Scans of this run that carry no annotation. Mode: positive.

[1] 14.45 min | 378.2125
m/z        intensity
91.069     19
97.129     62
99.081     50
101.109    26
109.147    21
113.109    34
115.124    66
123.095    31
141.098    33
157.146    35
248.178    43
359.422    31
360.356    100
361.236    60

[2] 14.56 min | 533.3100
m/z        intensity
305.169    8
403.266    22
431.397    7
433.440    7
445.285    20
459.094    7
472.795    9
473.418    22
475.331    17
489.414    7
497.289    8
515.326    100
516.325    29
524.895    29

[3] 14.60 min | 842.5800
m/z        intensity
353.318    15
463.393    37
485.351    100
486.255    31
586.135    14
657.644    32
662.742    21
702.551    26
712.464    28
784.364    27
807.707    17
823.806    42
824.801    31
825.831    32

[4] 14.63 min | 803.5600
m/z        intensity
121.095    5
184.074    33
189.806    4
205.027    5
219.175    100
220.178    74
221.181    12
222.028    5
295.970    5
460.323    5
715.422    5
716.428    13
748.045    5
771.694    4

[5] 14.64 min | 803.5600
m/z        intensity
203.144    6
204.227    5
219.179    100
220.166    73
221.191    17
505.371    2
561.523    3
562.372    2
715.645    4
729.993    6
730.707    6
784.739    6
785.740    19
786.717    31

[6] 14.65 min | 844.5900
m/z        intensity
221.975    60
520.612    68
645.594    30
714.509    42
724.538    49
743.592    65
759.397    49
784.664    96
785.562    100
786.241    34
787.630    35
809.643    43
826.112    31
826.939    87

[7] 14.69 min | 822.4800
m/z        intensity
184.033    6
386.116    11
482.410    5
518.306    9
549.661    12
604.356    100
637.711    6
692.598    6
748.666    7
761.618    8
762.564    17
763.609    16
766.596    10
804.647    19

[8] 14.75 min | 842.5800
m/z        intensity
235.103    65
335.351    57
339.171    93
422.517    55
485.224    89
494.660    78
503.358    74
511.289    91
657.734    56
711.688    100
754.378    74
780.849    69
807.147    86
824.856    97

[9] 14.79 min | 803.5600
m/z        intensity
203.084    6
204.119    5
219.143    100
220.126    75
221.148    16
618.301    3
673.292    3
715.427    7
716.568    3
729.542    3
730.508    8
784.846    8
785.820    13
786.529    33

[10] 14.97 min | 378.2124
m/z        intensity
95.131     22
99.040     80
101.036    21
111.102    26
113.136    34
115.140    58
157.161    55
248.155    47
318.150    21
342.094    30
343.202    30
360.323    100
361.284    59
363.227    19

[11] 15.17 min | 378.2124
m/z        intensity
95.128     25
99.062     60
101.112    30
111.113    26
113.140    36
115.150    24
157.116    29
248.244    22
261.157    16
318.240    20
342.302    21
343.229    17
360.317    100
361.255    72

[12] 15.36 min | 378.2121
m/z        intensity
97.105     42
99.049     74
101.058    29
113.109    60
115.095    66
123.156    28
137.138    23
141.111    52
157.183    37
159.110    16
171.122    22
248.129    43
360.336    100
361.314    54

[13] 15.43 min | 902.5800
m/z        intensity
287.079    24
469.282    31
470.335    32
601.539    24
603.579    98
656.525    23
772.602    25
842.464    65
843.504    34
844.592    23
867.719    31
883.921    31
884.869    100
885.711    56

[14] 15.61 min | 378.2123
m/z        intensity
97.136     41
99.010     84
101.088    51
113.048    45
115.082    45
123.142    30
141.174    29
155.158    30
157.108    35
248.205    30
343.301    20
359.413    39
360.313    100
361.265    75

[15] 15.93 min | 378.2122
m/z        intensity
99.123     44
101.140    23
113.145    30
115.139    60
123.167    33
141.130    22
155.145    11
157.077    45
248.170    34
289.343    17
318.320    14
343.285    14
360.330    100
361.197    71

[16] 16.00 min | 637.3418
m/z        intensity
281.148    4
297.117    2
311.152    5
319.062    3
337.195    5
353.175    6
367.214    13
375.098    43
385.243    4
417.172    4
431.174    100
449.178    4
525.246    2
581.291    21

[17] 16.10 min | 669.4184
m/z        intensity
237.185    25
308.277    51
309.254    55
311.320    23
351.299    22
381.307    20
481.362    24
539.338    80
571.615    40
581.555    21
593.429    26
611.358    100
651.583    85
652.541    20

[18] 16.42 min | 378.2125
m/z        intensity
85.021     16
97.100     41
99.062     66
101.141    32
111.109    18
113.135    21
115.131    62
123.119    22
137.057    18
157.094    26
248.285    21
343.243    17
360.376    100
361.227    61

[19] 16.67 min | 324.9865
m/z        intensity
123.113    14
193.154    12
195.243    10
237.167    7
247.125    9
251.021    8
261.206    8
265.223    10
267.279    15
279.284    33
282.703    10
283.314    14
289.230    13
307.245    100

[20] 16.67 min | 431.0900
m/z        intensity
147.066    9
149.045    48
150.044    10
151.042    16
167.056    7
225.044    5
326.985    8
341.018    27
342.019    48
343.016    100
359.029    25
360.030    45
361.027    99
431.088    11

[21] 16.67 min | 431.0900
m/z        intensity
341.061    20
342.056    38
343.058    100
359.133    5
360.002    9
361.014    24

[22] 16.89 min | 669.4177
m/z        intensity
311.368    16
367.313    10
499.561    6
533.604    7
544.578    69
545.496    42
549.533    22
555.507    7
571.621    100
595.333    10
609.639    6
611.564    38
634.553    8
651.464    26

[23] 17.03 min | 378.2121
m/z        intensity
99.048     54
101.104    22
113.074    38
115.130    33
123.156    20
137.137    14
141.169    19
157.053    28
248.091    32
318.375    16
343.095    16
359.326    11
360.352    100
361.210    59

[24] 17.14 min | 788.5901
m/z        intensity
367.228    3
368.250    2
601.594    10
602.638    15
603.614    84
730.640    100

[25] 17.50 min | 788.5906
m/z        intensity
602.759    5
603.585    100
647.560    18
729.974    2
730.615    36

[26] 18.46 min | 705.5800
m/z        intensity
184.074    100
185.077    27
186.078    12

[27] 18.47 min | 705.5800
m/z        intensity
184.058    100
185.082    28
186.112    11
686.976    4
687.810    11

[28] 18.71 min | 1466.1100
m/z        intensity
732.767    82
733.633    100
734.563    29
746.686    10
747.677    14
748.687    4
915.755    4
916.762    6
1406.231   3

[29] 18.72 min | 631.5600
m/z        intensity
205.246    2
271.305    7
272.282    6
342.343    100
343.286    14
346.369    2
396.360    2

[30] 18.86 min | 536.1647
m/z        intensity
147.066    10
149.045    56
167.056    9
221.085    15
223.064    12
225.044    5
239.096    5
281.052    100
299.062    88
326.967    10
341.019    15
344.977    21
359.029    14
415.038    58

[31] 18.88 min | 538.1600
m/z        intensity
149.045    100
151.042    25
221.085    19
281.051    89
282.052    43
283.049    98
299.062    78
300.062    41
301.059    92
343.016    22
346.975    27
361.026    20
416.038    20
417.035    96

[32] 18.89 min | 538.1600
m/z        intensity
281.070    9
282.059    5
283.056    10
299.033    4
301.083    4
504.292    4
505.118    45
520.175    9
521.173    100

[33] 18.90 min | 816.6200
m/z        intensity
629.596    13
630.726    19
631.637    100
758.645    7

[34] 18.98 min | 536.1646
m/z        intensity
147.066    10
149.045    61
167.056    9
221.085    14
223.064    12
225.044    5
239.095    5
281.052    100
299.062    96
326.967    11
341.018    16
344.977    23
359.029    15
415.038    57

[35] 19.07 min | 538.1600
m/z        intensity
147.067    18
149.045    100
151.042    24
221.085    18
281.052    76
282.052    40
283.049    87
299.062    70
300.062    33
301.059    88
328.964    22
346.975    31
361.026    18
417.037    64

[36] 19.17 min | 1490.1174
m/z        intensity
732.691    80
733.697    88
734.677    23
746.681    12
747.697    14
758.740    80
759.726    100
760.710    24
772.744    12
773.722    15
916.771    5
941.853    5
942.836    5
1432.259   5

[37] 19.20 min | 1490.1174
m/z        intensity
732.620    93
746.632    14
758.630    100
772.656    15
915.616    5
941.726    6
1431.137   5

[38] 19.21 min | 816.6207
m/z        intensity
629.687    11
630.682    20
631.629    100
675.635    11
758.639    25
773.289    2

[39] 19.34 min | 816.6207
m/z        intensity
629.640    6
630.561    5
631.641    29
675.709    10
758.638    100
759.475    2

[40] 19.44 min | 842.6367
m/z        intensity
559.470    2
655.625    4
656.865    9
657.627    28
659.599    4
779.655    4
783.685    31
784.673    100
812.608    2

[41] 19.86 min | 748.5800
m/z        intensity
184.080    100
185.057    19
186.085    4
364.322    5
623.654    18
624.598    18

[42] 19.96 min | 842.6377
m/z        intensity
655.700    3
656.892    8
657.702    100
701.663    14
783.717    3
784.754    58
799.714    2
824.818    3

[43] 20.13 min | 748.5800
m/z        intensity
184.064    100
185.049    19
186.050    4
623.552    8
624.600    11

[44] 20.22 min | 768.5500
m/z        intensity
184.099    32
585.608    12
625.836    13
626.697    100
627.631    83
709.593    50

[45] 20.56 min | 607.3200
m/z        intensity
223.052    26
224.055    15
241.063    11
279.115    100
280.118    96
281.121    19
297.126    18
298.129    19
336.181    11
343.087    12
344.090    11
494.195    13
550.258    9
607.323    68

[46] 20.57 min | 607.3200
m/z        intensity
223.070    29
241.060    35
242.076    18
279.173    100
280.141    92
297.165    32
298.151    27
335.239    26
336.243    40
343.142    18
493.320    23
494.271    69
550.333    80
551.322    28

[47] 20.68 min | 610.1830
m/z        intensity
147.066    3
149.045    15
167.056    3
221.085    30
239.095    11
267.000    8
281.052    18
285.010    26
299.062    16
344.977    4
355.071    100
400.986    14
415.038    11
418.996    6

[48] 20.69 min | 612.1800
m/z        intensity
149.045    29
221.085    43
223.081    15
239.095    15
281.052    19
285.010    30
286.010    14
287.007    19
299.062    17
355.071    85
356.071    66
357.068    100
402.983    20
417.036    15

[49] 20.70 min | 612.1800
m/z        intensity
221.128    4
222.121    3
281.076    5
283.066    3
355.119    73
356.127    60
357.121    100
371.127    3
372.115    3
373.190    5
578.235    3
579.272    8
594.265    3
595.190    3

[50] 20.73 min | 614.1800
m/z        intensity
149.045    20
221.085    24
222.085    15
223.082    27
283.049    18
285.010    14
287.007    24
301.059    16
355.071    24
356.071    32
357.068    100
358.069    53
359.066    52
402.983    14

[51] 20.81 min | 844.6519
m/z        intensity
479.486    2
504.489    8
505.466    3
506.362    3
560.442    3
658.669    2
659.750    19
661.621    3
703.591    32
781.634    6
783.831    2
784.678    10
785.565    25
786.696    100

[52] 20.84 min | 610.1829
m/z        intensity
147.066    3
149.045    19
167.056    3
221.085    32
239.095    13
267.000    12
281.052    20
285.010    34
299.062    20
344.977    6
355.071    100
400.986    17
415.038    10
418.996    7

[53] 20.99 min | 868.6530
m/z        intensity
478.458    3
504.441    36
530.480    12
586.475    11
603.742    6
612.516    4
683.726    100
783.820    15
808.732    53
809.653    7
810.757    86
832.999    3
833.792    3
850.825    5

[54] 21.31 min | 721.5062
m/z        intensity
184.171    29
451.413    16
561.571    16
574.718    35
578.641    29
579.697    33
580.698    100
588.794    18
591.429    37
596.714    27
597.751    16
609.985    16
703.614    70
713.100    17

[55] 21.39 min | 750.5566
m/z        intensity
184.098    100
185.077    24
186.130    3
625.552    21
626.582    14
651.706    6
652.622    3
663.448    5

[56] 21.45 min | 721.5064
m/z        intensity
184.153    58
185.107    15
463.375    13
574.647    11
578.609    26
579.432    21
580.737    100
591.446    21
596.741    28
597.634    19
632.670    11
661.686    17
702.810    15
703.740    25

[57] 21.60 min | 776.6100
m/z        intensity
184.058    100
185.041    16
651.614    18
652.619    10

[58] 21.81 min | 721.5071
m/z        intensity
184.037    100
184.990    11
464.351    6
465.329    7
533.429    9
574.523    10
575.537    8
580.564    20
591.460    12
661.554    18
662.971    7
663.606    12
703.584    23
704.681    10

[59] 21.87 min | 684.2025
m/z        intensity
149.045    38
221.085    48
225.044    36
239.096    17
267.000    8
281.052    19
285.011    26
299.063    17
341.019    100
355.071    67
359.030    96
400.986    19
429.090    33
475.005    8

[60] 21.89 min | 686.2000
m/z        intensity
149.045    63
221.085    65
225.044    51
285.010    32
341.018    100
342.019    52
343.016    92
355.071    64
356.072    41
357.068    74
359.029    89
360.030    57
361.027    91
431.088    47

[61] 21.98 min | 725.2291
m/z        intensity
544.628    9
595.489    8
601.618    8
626.610    44
627.579    20
664.579    12
665.575    9
666.716    8
681.515    100
682.512    40
689.578    8
706.604    20
707.624    42
708.493    8

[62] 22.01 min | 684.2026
m/z        intensity
149.045    37
207.033    8
221.085    49
225.043    33
239.095    17
266.999    7
281.051    20
285.010    28
299.062    16
341.018    100
355.071    68
359.029    96
400.985    16
429.089    31

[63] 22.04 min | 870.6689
m/z        intensity
146.983    27
155.167    25
180.956    25
187.236    22
328.053    22
506.363    62
508.011    27
528.347    100
685.609    28
724.049    22
775.289    26

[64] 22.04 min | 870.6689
m/z        intensity
506.583    3
528.435    10
586.408    3
685.031    4
685.690    59
687.605    3
811.158    9
811.906    14
812.726    100
834.768    10
835.798    8
850.735    3
852.389    4
853.046    4

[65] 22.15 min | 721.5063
m/z        intensity
184.144    17
464.556    13
465.487    34
493.346    15
575.585    15
579.796    21
580.641    69
591.484    27
593.621    12
661.609    100
663.673    19
702.892    25
703.739    49
704.638    13

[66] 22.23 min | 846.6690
m/z        intensity
184.141    8
504.484    6
506.450    3
575.598    6
661.820    20
663.723    6
705.682    83
786.755    12
787.761    22
788.783    100
803.841    4
810.843    6
811.763    3
828.272    4

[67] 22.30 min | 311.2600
m/z        intensity
81.096     24
95.109     23
97.111     17
107.144    9
109.115    18
121.110    32
123.090    21
125.158    8
135.098    31
137.175    15
163.156    13
219.209    65
237.209    100
293.322    14

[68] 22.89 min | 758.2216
m/z        intensity
149.045    74
184.074    13
221.085    48
225.044    33
239.096    19
281.052    100
285.010    17
299.062    92
341.019    73
344.977    23
355.071    49
359.029    68
415.038    58
429.090    14

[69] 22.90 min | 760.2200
m/z        intensity
149.045    95
184.074    95
221.085    57
225.044    43
281.052    100
282.052    38
283.049    38
299.062    85
341.018    52
355.071    36
359.029    52
361.027    35
415.038    36
417.036    40

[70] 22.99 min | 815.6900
m/z        intensity
125.000    4
184.074    100
185.077    21
186.078    7
797.575    3

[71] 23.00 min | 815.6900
m/z        intensity
184.069    100
185.053    26
186.071    8
796.732    7
797.799    16

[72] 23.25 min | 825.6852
m/z        intensity
184.076    97
641.683    4
642.771    2
684.722    12
764.860    8
765.768    100
766.743    61
796.009    3
796.896    2
807.780    20

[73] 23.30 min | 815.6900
m/z        intensity
184.072    100
185.085    24
186.071    7
796.837    8
797.827    25

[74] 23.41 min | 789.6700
m/z        intensity
184.077    100
185.036    15
186.104    2
770.769    19
771.843    5

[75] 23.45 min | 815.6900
m/z        intensity
184.073    100
185.080    26
186.046    8
796.813    3
797.891    27

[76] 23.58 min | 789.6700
m/z        intensity
184.074    100
185.051    15
186.070    2
770.741    15
771.848    8

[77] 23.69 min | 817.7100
m/z        intensity
184.058    100
185.078    24
186.093    8
774.773    2
799.803    10

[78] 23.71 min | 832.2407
m/z        intensity
149.045    29
184.074    100
221.085    39
225.044    18
239.096    15
281.052    35
285.010    22
299.062    31
341.019    19
344.978    8
355.071    82
359.029    20
400.986    11
415.038    19

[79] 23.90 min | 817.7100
m/z        intensity
184.067    100
185.037    22
186.077    9
757.650    5
798.912    5
799.881    13

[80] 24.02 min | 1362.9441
m/z        intensity
569.210    45
741.497    45
786.023    50
823.898    58
824.934    67
851.606    47
1202.758   47
1302.942   48
1303.771   48
1305.414   94
1317.812   45
1320.148   44
1344.219   52
1345.094   100

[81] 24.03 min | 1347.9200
m/z        intensity
549.712    42
824.024    42
825.768    71
837.636    57
840.871    34
1158.012   32
1173.991   40
1204.791   45
1263.135   40
1270.034   35
1288.202   73
1302.280   34
1329.691   89
1330.458   100

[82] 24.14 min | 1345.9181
m/z        intensity
797.693    67
807.647    71
823.690    62
837.702    59
996.907    55
1200.032   51
1258.150   52
1260.681   53
1287.835   69
1301.325   74
1304.257   55
1315.677   51
1327.919   100
1328.521   80

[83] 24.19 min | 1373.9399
m/z        intensity
565.176    60
566.330    45
808.472    53
821.509    64
825.006    42
837.898    72
839.694    39
1069.386   49
1119.997   44
1313.758   43
1314.510   37
1329.870   100
1355.680   57
1356.547   41

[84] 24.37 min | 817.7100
m/z        intensity
184.066    100
185.061    26
186.150    9
798.931    5
799.877    26

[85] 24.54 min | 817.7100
m/z        intensity
184.038    100
185.054    25
186.069    9
798.801    4
799.793    24

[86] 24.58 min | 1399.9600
m/z        intensity
547.557    17
548.568    23
549.505    26
575.449    20
576.593    28
577.538    28
821.525    29
822.543    80
823.548    100
824.539    58
849.603    30
850.531    59
851.555    95
852.544    66

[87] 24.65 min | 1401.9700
m/z        intensity
576.729    69
577.535    71
824.522    54
827.636    100
837.861    65
839.832    61
851.664    55
853.635    93
854.760    96
1068.878   58
1342.911   73
1344.188   57
1358.230   62
1378.711   61

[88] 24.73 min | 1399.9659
m/z        intensity
548.520    42
565.270    71
575.609    54
807.412    81
821.621    91
822.730    99
823.496    96
824.521    83
825.612    42
847.585    52
849.719    56
850.744    79
851.569    100
852.566    49

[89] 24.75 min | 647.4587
m/z        intensity
147.117    1
189.164    1
291.116    1
347.178    5
385.230    2
403.241    1
441.293    13
442.296    2
591.398    3
592.401    1
647.460    100

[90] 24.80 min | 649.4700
m/z        intensity
347.265    6
348.286    5
385.302    8
386.317    11
441.421    49
442.346    100
443.299    13
480.329    2
536.373    3
591.625    6
592.488    42
593.455    8

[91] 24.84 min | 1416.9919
m/z        intensity
851.456    36
852.837    43
867.978    32
998.912    42
1160.115   51
1331.999   64
1357.282   52
1358.108   40
1359.670   32
1371.459   38
1372.245   30
1398.559   68
1399.316   100
1400.175   35

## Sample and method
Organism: Homo sapiens
MS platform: LTQ Orbitrap Velos
Study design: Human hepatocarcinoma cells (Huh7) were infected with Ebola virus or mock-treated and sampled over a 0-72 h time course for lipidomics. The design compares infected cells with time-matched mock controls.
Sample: treatment: mock infection (no virus); time: 48 h; material: hepatocarcinoma cell line cells; extract: chloroform/methanol lipid phase (MPLEx); method: lipidomics LC-MS/MS positive mode, LTQ Orbitrap Velos
Dataset: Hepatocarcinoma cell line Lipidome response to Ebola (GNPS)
